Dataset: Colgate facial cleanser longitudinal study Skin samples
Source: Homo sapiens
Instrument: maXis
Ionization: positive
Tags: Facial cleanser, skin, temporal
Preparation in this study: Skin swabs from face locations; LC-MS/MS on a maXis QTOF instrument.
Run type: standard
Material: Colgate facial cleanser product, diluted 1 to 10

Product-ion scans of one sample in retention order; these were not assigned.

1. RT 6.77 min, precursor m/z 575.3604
- 89.061 5
- 133.089 6
- 197.230 6
- 239.144 13
- 413.323 5
- 435.370 100
- 436.375 18
- 437.364 4
- 479.394 9
- 496.420 32
- 497.286 8
- 497.434 7
- 515.339 4
- 573.221 4

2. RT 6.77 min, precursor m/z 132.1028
- 114.056 14
- 121.962 28
- 132.105 100

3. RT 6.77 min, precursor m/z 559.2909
- 117.094 3
- 133.095 4
- 161.119 3
- 177.112 7
- 195.128 4
- 265.100 3
- 265.161 3
- 283.176 7
- 367.174 3
- 479.395 14
- 480.394 12
- 480.426 4
- 481.387 4
- 559.290 100

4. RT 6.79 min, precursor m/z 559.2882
- 133.086 9
- 137.134 3
- 177.112 4
- 221.091 3
- 283.177 11
- 285.279 8
- 329.306 3
- 330.322 4
- 439.338 5
- 479.398 46
- 480.396 16
- 481.394 4
- 497.413 3
- 559.292 100

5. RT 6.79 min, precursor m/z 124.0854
- 105.952 7
- 124.086 100

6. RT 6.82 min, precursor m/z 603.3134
- 125.000 2
- 133.089 2
- 161.117 3
- 177.116 2
- 327.200 5
- 328.202 2
- 435.387 2
- 479.323 2
- 483.369 6
- 523.423 35
- 524.432 8
- 525.422 2
- 541.429 2
- 603.316 100

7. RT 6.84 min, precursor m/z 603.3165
- 89.060 3
- 133.085 10
- 177.112 10
- 178.113 3
- 221.140 6
- 285.281 3
- 327.203 13
- 329.302 7
- 483.361 6
- 484.391 3
- 523.418 100
- 524.421 27
- 525.424 4
- 603.316 89

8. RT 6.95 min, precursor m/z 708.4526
- 125.128 3
- 133.088 13
- 134.089 4
- 177.113 12
- 285.283 11
- 309.193 4
- 567.450 6
- 568.451 3
- 611.478 17
- 612.476 4
- 628.503 100
- 629.500 41
- 630.504 10
- 633.455 22

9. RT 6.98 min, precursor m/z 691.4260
- 111.112 9
- 112.120 10
- 133.084 15
- 177.124 9
- 265.157 9
- 285.281 14
- 294.132 8
- 415.248 19
- 567.444 22
- 571.410 10
- 588.409 9
- 611.470 100
- 612.481 33
- 688.388 8

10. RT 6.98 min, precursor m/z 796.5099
- 107.070 17
- 133.084 18
- 177.111 11
- 187.027 10
- 285.279 7
- 317.304 9
- 329.304 10
- 397.266 16
- 655.494 8
- 656.496 7
- 716.549 100
- 717.559 32
- 718.552 8
- 721.505 28

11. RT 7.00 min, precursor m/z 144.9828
- 98.100 7
- 103.956 17
- 121.966 100
- 122.015 4
- 122.973 8
- 129.112 5
- 131.962 13
- 144.980 68

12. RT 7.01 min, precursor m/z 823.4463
- 89.058 1
- 133.086 1
- 329.301 1
- 397.247 2
- 421.240 1
- 703.496 8
- 704.497 4
- 705.499 1
- 721.507 4
- 722.507 8
- 723.510 10
- 743.544 12
- 744.548 8
- 823.444 100

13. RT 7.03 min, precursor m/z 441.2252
- 89.057 7
- 133.085 8
- 134.089 9
- 151.098 97
- 152.095 15
- 231.069 7
- 299.290 5
- 333.227 6
- 343.221 8
- 357.303 6
- 361.334 65
- 362.335 13
- 439.415 6
- 441.223 100

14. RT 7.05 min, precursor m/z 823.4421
- 99.115 5
- 221.141 8
- 239.086 5
- 241.101 5
- 309.197 5
- 383.316 13
- 415.192 5
- 703.498 8
- 722.510 18
- 723.519 5
- 724.525 6
- 743.556 11
- 744.545 6
- 823.446 100

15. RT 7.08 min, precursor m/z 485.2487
- 99.116 5
- 122.098 4
- 133.087 10
- 142.935 4
- 165.093 3
- 181.082 3
- 195.122 49
- 196.125 12
- 211.245 7
- 381.294 6
- 405.301 5
- 405.359 35
- 406.361 10
- 485.251 100

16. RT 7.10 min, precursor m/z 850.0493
- 319.932 6
- 340.918 7
- 384.312 6
- 431.940 11
- 485.249 10
- 486.261 9
- 515.964 6
- 543.968 9
- 561.973 10
- 675.988 11
- 676.993 7
- 808.003 100
- 808.996 16
- 850.043 50

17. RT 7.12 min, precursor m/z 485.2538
- 107.071 2
- 133.089 5
- 151.094 2
- 177.112 6
- 195.122 62
- 196.127 2
- 197.125 2
- 275.079 3
- 276.075 2
- 405.357 15
- 406.322 2
- 406.363 6
- 442.844 2
- 485.252 100

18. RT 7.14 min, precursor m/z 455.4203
- 89.061 4
- 133.089 4
- 151.096 5
- 242.289 2
- 281.232 3
- 352.357 100
- 353.356 10
- 354.364 7
- 361.330 56
- 378.363 26
- 421.236 3
- 441.300 5
- 455.422 30

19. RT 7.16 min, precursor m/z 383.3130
- 365.233 6
- 383.313 100

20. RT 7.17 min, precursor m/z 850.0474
- 89.057 6
- 227.926 6
- 265.161 7
- 319.930 6
- 383.308 7
- 427.343 6
- 471.960 9
- 485.248 6
- 583.970 6
- 655.968 7
- 675.977 11
- 807.994 100
- 809.018 7
- 850.049 47

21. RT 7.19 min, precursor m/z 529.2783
- 117.089 2
- 133.082 3
- 177.115 5
- 239.148 29
- 291.222 2
- 309.214 2
- 361.341 2
- 367.274 2
- 409.336 2
- 449.337 2
- 449.379 17
- 450.379 4
- 451.381 3
- 529.279 100

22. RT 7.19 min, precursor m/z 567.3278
- 427.338 100
- 428.338 22
- 429.344 4
- 430.338 2
- 463.256 2
- 507.299 28
- 508.304 8

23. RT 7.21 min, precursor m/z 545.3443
- 133.088 8
- 175.131 12
- 177.117 8
- 195.124 20
- 196.118 7
- 241.160 7
- 251.031 8
- 383.320 7
- 405.356 100
- 406.366 29
- 423.243 10
- 466.410 19
- 485.250 13
- 485.309 9

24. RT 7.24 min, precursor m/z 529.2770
- 133.090 1
- 151.099 1
- 239.150 17
- 262.197 2
- 291.220 1
- 309.240 1
- 353.300 1
- 361.274 1
- 362.320 1
- 449.316 1
- 449.380 11
- 450.329 1
- 450.389 5
- 529.277 100

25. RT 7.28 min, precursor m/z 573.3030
- 133.081 1
- 177.108 2
- 215.124 1
- 283.118 2
- 283.176 3
- 284.181 2
- 427.333 2
- 453.354 6
- 493.356 1
- 493.410 7
- 494.409 3
- 512.357 2
- 571.483 1
- 573.304 100

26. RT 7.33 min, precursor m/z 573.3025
- 89.057 5
- 133.085 3
- 175.128 2
- 177.111 8
- 211.242 3
- 283.174 8
- 299.298 2
- 493.407 48
- 494.413 20
- 495.413 4
- 511.416 2
- 512.436 3
- 529.288 2
- 573.304 100

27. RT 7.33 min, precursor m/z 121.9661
- 103.957 13
- 121.966 100

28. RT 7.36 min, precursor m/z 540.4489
- 89.061 28
- 177.108 16
- 179.121 17
- 221.137 15
- 252.167 19
- 327.197 19
- 415.255 16
- 461.291 22
- 463.409 30
- 479.388 27
- 523.426 48
- 524.425 38
- 537.438 51
- 540.452 100

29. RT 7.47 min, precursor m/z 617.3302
- 89.059 2
- 133.086 4
- 177.114 2
- 221.141 3
- 299.298 5
- 327.202 11
- 328.204 2
- 343.323 4
- 497.378 8
- 498.384 6
- 537.433 58
- 538.437 14
- 539.444 2
- 617.329 100

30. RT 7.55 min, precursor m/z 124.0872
- 83.060 9
- 124.085 100

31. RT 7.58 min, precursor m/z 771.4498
- 691.496 100
- 692.496 33
- 693.497 10

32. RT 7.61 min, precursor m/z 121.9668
- 101.045 4
- 104.890 5
- 121.967 100

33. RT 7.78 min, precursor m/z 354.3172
- 131.091 34
- 153.170 12
- 295.264 5
- 296.286 9
- 313.290 20
- 331.301 54
- 332.311 28
- 351.306 8
- 354.318 100

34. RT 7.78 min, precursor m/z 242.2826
- 241.087 9
- 241.123 7
- 241.203 7
- 241.236 8
- 242.238 3
- 242.283 100

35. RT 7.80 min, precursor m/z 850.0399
- 248.009 11
- 248.922 10
- 299.926 17
- 319.204 11
- 319.936 11
- 334.903 15
- 425.945 12
- 452.933 12
- 583.973 24
- 675.982 24
- 750.518 19
- 807.995 100
- 809.001 29
- 847.719 11

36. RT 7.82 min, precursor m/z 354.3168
- 83.048 31
- 97.104 34
- 131.092 29
- 148.087 19
- 179.103 21
- 230.135 21
- 275.227 29
- 295.265 65
- 313.295 39
- 314.290 25
- 315.013 16
- 331.299 70
- 332.298 27
- 354.317 100

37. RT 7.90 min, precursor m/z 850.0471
- 146.974 10
- 299.931 14
- 319.929 12
- 323.943 11
- 328.017 12
- 333.202 10
- 339.948 15
- 523.950 23
- 541.975 11
- 676.994 14
- 807.996 100
- 808.996 16
- 813.300 10
- 850.038 49

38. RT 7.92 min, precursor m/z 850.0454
- 232.913 13
- 245.942 11
- 255.093 9
- 370.923 15
- 386.233 10
- 411.931 10
- 416.894 11
- 427.743 9
- 431.951 9
- 661.491 11
- 675.974 34
- 808.006 100
- 808.998 41
- 850.038 40

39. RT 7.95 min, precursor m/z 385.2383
- 129.884 6
- 178.953 17
- 253.138 12
- 315.201 13
- 338.340 17
- 339.344 30
- 349.818 15
- 385.238 100

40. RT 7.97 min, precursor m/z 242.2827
- 184.155 3
- 242.284 100

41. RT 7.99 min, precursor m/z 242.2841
- 167.071 4
- 183.112 8
- 184.887 5
- 200.205 6
- 202.095 3
- 207.165 6
- 224.171 6
- 240.229 8
- 242.287 100

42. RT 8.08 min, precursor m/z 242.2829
- 225.146 9
- 242.283 100

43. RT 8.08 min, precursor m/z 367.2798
- 196.976 8
- 235.129 8
- 257.071 8
- 324.333 4
- 365.184 8
- 367.284 100

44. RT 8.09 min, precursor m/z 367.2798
- 175.133 10
- 235.093 5
- 253.115 9
- 309.270 6
- 315.270 3
- 324.326 11
- 365.160 12
- 365.266 6
- 367.282 100

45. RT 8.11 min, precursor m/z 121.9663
- 103.959 2
- 121.966 100

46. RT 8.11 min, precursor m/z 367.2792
- 326.024 100

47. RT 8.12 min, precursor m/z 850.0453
- 161.109 6
- 177.111 7
- 220.972 7
- 236.958 7
- 299.260 6
- 313.168 7
- 341.352 6
- 471.960 9
- 568.986 6
- 655.960 9
- 675.988 11
- 808.001 100
- 809.008 10
- 850.037 34

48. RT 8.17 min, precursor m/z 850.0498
- 248.921 12
- 254.969 10
- 276.976 8
- 451.972 9
- 561.328 10
- 635.972 12
- 657.958 8
- 675.990 17
- 677.381 8
- 731.513 12
- 790.009 10
- 807.997 100
- 809.017 26
- 850.039 48

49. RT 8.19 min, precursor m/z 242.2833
- 145.982 7
- 183.145 12
- 200.203 11
- 240.238 12
- 242.287 100

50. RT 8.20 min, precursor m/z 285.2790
- 85.099 13
- 99.082 18
- 131.157 5
- 139.109 12
- 145.117 13
- 228.233 14
- 240.231 13
- 243.230 14
- 243.885 13
- 261.891 11
- 266.255 24
- 285.282 100

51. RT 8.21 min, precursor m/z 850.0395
- 202.162 8
- 346.978 7
- 373.000 7
- 451.951 9
- 451.983 8
- 521.966 7
- 675.981 18
- 676.979 13
- 731.520 9
- 765.958 7
- 808.002 100
- 808.991 8
- 809.999 13
- 850.051 39

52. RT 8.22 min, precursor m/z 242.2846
- 204.136 10
- 242.286 100

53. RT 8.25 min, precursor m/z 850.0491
- 111.118 15
- 256.963 17
- 341.023 13
- 393.094 12
- 411.951 12
- 431.947 17
- 507.268 12
- 560.533 16
- 563.962 23
- 564.973 13
- 676.006 20
- 807.996 100
- 808.996 36
- 850.046 32

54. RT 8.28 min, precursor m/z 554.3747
- 89.060 10
- 131.074 3
- 133.087 17
- 144.076 4
- 177.112 18
- 199.126 4
- 221.132 7
- 243.153 7
- 265.161 5
- 341.345 4
- 385.371 3
- 543.377 9
- 551.896 10
- 554.373 100

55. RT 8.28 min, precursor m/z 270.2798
- 251.231 24
- 270.278 100

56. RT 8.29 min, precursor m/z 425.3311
- 177.927 2
- 215.083 2
- 302.190 3
- 324.328 33
- 325.326 10
- 422.996 3
- 423.219 5
- 425.326 100

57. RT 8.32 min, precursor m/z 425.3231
- 115.035 6
- 123.043 6
- 145.002 5
- 151.056 4
- 240.938 7
- 256.811 4
- 266.853 4
- 272.276 5
- 309.168 6
- 312.090 6
- 324.322 33
- 409.216 4
- 423.352 5
- 425.324 100

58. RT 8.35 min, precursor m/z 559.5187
- 136.962 16
- 203.131 34
- 281.893 10
- 297.207 12
- 336.204 11
- 401.894 11
- 433.327 14
- 444.019 6
- 446.796 8
- 448.267 9
- 494.875 13
- 500.356 11
- 549.111 9
- 559.522 100

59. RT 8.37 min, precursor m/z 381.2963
- 169.052 4
- 216.164 4
- 241.200 2
- 276.131 3
- 339.182 4
- 381.297 100

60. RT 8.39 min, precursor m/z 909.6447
- 247.182 1
- 278.145 1
- 391.243 1
- 417.002 1
- 642.395 1
- 747.490 1
- 813.411 1
- 821.602 1
- 888.666 1
- 905.700 3
- 906.711 1
- 906.756 1
- 907.634 1
- 909.649 100

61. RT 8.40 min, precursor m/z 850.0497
- 246.923 17
- 338.337 9
- 349.180 9
- 360.336 9
- 413.268 10
- 451.947 8
- 460.987 12
- 461.415 8
- 577.372 8
- 675.979 19
- 690.457 9
- 807.997 100
- 809.012 25
- 850.049 50

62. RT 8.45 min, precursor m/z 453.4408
- 87.048 6
- 183.175 11
- 196.209 6
- 240.228 100
- 242.235 6
- 253.264 12
- 254.247 30
- 271.274 31
- 272.281 11
- 362.852 5
- 413.262 28
- 414.271 13
- 451.357 7
- 453.438 81

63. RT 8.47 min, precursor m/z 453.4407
- 145.069 17
- 151.112 13
- 191.081 15
- 240.232 78
- 241.235 22
- 253.257 14
- 254.069 22
- 254.254 20
- 271.275 37
- 272.273 35
- 284.811 14
- 336.982 9
- 396.210 9
- 453.437 100

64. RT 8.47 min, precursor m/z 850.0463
- 166.105 7
- 227.925 5
- 237.945 6
- 300.267 6
- 340.933 7
- 460.977 7
- 503.891 5
- 563.962 8
- 583.975 12
- 675.981 13
- 807.996 100
- 809.005 13
- 809.061 7
- 850.051 42

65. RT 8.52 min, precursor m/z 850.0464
- 165.952 11
- 245.937 12
- 413.255 12
- 431.951 17
- 452.954 10
- 453.942 10
- 470.960 9
- 543.963 15
- 563.982 12
- 675.977 14
- 676.005 12
- 807.998 100
- 809.004 22
- 850.045 64

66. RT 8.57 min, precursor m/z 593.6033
- 104.104 3
- 113.126 3
- 133.078 3
- 175.036 2
- 282.285 2
- 309.326 9
- 310.312 100
- 311.314 18
- 327.336 10
- 328.332 2
- 550.991 3
- 561.280 3
- 579.489 5
- 593.600 38

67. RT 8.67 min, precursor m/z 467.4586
- 238.139 7
- 239.248 5
- 240.229 72
- 241.236 15
- 245.213 7
- 257.259 7
- 267.281 9
- 268.261 34
- 285.107 6
- 285.288 24
- 313.324 7
- 384.329 7
- 406.309 6
- 467.457 100

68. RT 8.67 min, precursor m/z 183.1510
- 123.081 20
- 156.140 20
- 183.152 100

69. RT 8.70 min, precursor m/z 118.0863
- 101.063 13
- 118.085 100

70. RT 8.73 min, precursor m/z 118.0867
- 117.965 16
- 118.085 100

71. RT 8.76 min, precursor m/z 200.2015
- 182.963 22
- 184.136 18
- 200.204 100

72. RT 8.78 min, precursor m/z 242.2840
- 103.064 23
- 183.146 22
- 184.889 11
- 185.075 16
- 196.135 18
- 239.092 12
- 242.286 100

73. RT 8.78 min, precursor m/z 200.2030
- 106.988 15
- 122.106 8
- 176.014 17
- 200.205 100

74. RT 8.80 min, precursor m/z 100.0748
- 98.951 11
- 99.054 14
- 100.075 100
- 100.109 18

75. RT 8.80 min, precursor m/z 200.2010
- 95.084 14
- 157.038 4
- 176.009 15
- 177.956 13
- 200.199 100

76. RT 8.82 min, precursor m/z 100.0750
- 95.537 6
- 100.076 100

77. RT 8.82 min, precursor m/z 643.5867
- 110.073 26
- 121.012 60
- 153.006 26
- 171.011 19
- 172.015 24
- 179.969 30
- 309.225 22
- 311.145 20
- 386.190 23
- 391.305 100
- 407.295 27
- 468.368 21
- 469.209 21
- 643.589 90

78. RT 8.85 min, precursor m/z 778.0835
- 109.103 8
- 117.089 9
- 186.121 11
- 204.980 10
- 233.174 22
- 298.922 10
- 339.035 9
- 440.001 10
- 537.514 12
- 561.975 9
- 693.990 100
- 694.992 11
- 736.031 20
- 778.087 46

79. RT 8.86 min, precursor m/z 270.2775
- 113.062 12
- 191.999 4
- 213.109 7
- 251.176 6
- 252.056 10
- 270.274 100

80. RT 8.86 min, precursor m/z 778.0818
- 87.048 14
- 115.081 18
- 215.181 12
- 225.934 16
- 270.208 13
- 307.148 13
- 313.948 13
- 449.983 18
- 495.263 14
- 561.972 24
- 693.986 100
- 694.992 34
- 736.046 50
- 778.077 57

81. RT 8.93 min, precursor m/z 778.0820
- 227.905 8
- 297.923 10
- 302.211 8
- 322.976 10
- 329.165 10
- 427.963 11
- 429.953 20
- 449.961 15
- 480.019 11
- 513.984 10
- 694.001 100
- 694.987 12
- 736.053 21
- 778.093 63

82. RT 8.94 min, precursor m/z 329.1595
- 97.060 97
- 197.188 100
- 254.125 20
- 281.042 54
- 327.246 86

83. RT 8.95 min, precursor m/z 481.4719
- 240.231 34
- 241.235 9
- 253.264 8
- 254.244 32
- 268.262 48
- 269.262 6
- 271.279 25
- 272.277 14
- 281.296 15
- 282.281 29
- 283.287 8
- 299.308 27
- 300.308 13
- 481.469 100

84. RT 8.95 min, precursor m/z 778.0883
- 233.175 27
- 346.932 10
- 347.107 9
- 348.983 10
- 429.950 10
- 449.957 9
- 521.966 10
- 561.986 15
- 605.844 12
- 693.989 100
- 694.991 29
- 736.030 37
- 765.488 11
- 778.097 38

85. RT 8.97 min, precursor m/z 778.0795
- 87.045 20
- 175.129 8
- 236.964 9
- 245.930 11
- 246.918 13
- 307.971 9
- 337.944 9
- 449.952 11
- 521.954 11
- 561.976 15
- 693.993 100
- 694.992 17
- 736.050 21
- 778.078 15

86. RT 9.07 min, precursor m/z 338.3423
- 123.117 72
- 127.110 75
- 135.108 66
- 136.116 100
- 139.104 78
- 168.145 82
- 196.823 91
- 209.148 67
- 222.223 75
- 224.012 50
- 224.108 64
- 249.179 43
- 279.160 68
- 322.314 63

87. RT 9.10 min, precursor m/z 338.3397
- 83.082 10
- 95.085 11
- 103.076 15
- 123.081 10
- 189.105 13
- 225.040 13
- 261.251 14
- 291.145 12
- 301.252 11
- 304.320 11
- 321.321 16
- 322.324 14
- 336.262 11
- 338.337 100

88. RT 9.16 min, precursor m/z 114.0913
- 114.030 12
- 114.091 100

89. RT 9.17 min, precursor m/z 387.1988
- 118.085 14
- 207.027 11
- 259.191 15
- 266.998 9
- 269.194 13
- 309.319 16
- 328.146 13
- 339.333 8
- 351.223 11
- 385.132 11
- 385.258 30
- 385.342 17
- 387.197 100

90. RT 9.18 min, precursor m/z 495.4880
- 240.231 52
- 257.256 14
- 267.283 6
- 268.266 54
- 269.262 4
- 273.147 4
- 285.280 11
- 293.104 4
- 295.302 9
- 296.297 51
- 297.298 20
- 313.321 10
- 493.549 3
- 495.487 100

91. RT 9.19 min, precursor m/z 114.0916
- 88.545 4
- 114.092 100
